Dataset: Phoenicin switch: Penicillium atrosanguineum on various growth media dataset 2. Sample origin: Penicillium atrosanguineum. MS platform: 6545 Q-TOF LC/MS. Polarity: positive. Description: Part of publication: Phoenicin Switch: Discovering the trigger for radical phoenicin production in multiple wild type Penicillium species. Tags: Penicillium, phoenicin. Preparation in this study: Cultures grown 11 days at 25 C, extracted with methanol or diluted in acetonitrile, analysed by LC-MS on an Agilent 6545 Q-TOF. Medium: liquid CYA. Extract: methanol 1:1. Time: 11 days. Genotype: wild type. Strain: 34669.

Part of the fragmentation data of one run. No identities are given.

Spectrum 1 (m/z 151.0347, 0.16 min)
66.0180|0.36;68.9354|0.04;68.9815|0.65;84.0171|0.02;110.0078|1.00;122.9484|0.09;136.0740|0.03

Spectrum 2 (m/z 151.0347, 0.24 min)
66.0183|0.47;68.9817|0.37;99.0047|0.04;107.9577|0.03;110.0079|1.00;122.9509|0.03

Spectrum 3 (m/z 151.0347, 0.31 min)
66.0180|0.46;68.9815|0.45;110.0081|1.00

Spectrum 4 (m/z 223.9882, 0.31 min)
138.9709|0.48;140.0657|0.31;156.0400|0.55;182.9160|0.20;182.9614|1.00

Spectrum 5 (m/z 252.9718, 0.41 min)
43.0172|0.63;53.0383|0.19;68.0495|0.68;98.9875|1.00;108.0436|0.52;109.0121|0.15;120.9535|0.57;123.0677|0.43;147.1939|0.09;152.0032|0.51

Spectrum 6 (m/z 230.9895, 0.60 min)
86.0599|0.41;86.0950|1.00;124.9913|0.38;126.0910|0.68;128.1062|0.48;135.0094|0.88;146.0010|0.69;167.0811|0.52;189.8806|0.70

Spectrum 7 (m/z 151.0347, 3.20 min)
45.0328|0.06;66.0183|0.29;68.9325|0.04;68.9814|0.54;105.9522|0.04;110.0074|1.00;110.9551|0.03

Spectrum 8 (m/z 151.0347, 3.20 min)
52.9479|0.13;67.9347|0.21;68.9384|0.03;68.9814|1.00;91.0552|0.12

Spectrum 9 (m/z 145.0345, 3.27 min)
42.0324|0.02;55.9338|0.11;55.9416|0.02;60.9865|0.03;62.9289|0.20;62.9811|1.00;63.9277|0.03;68.9957|0.03;69.0328|0.03;84.0107|0.04;102.9430|0.02;103.9548|0.07;104.0083|0.62
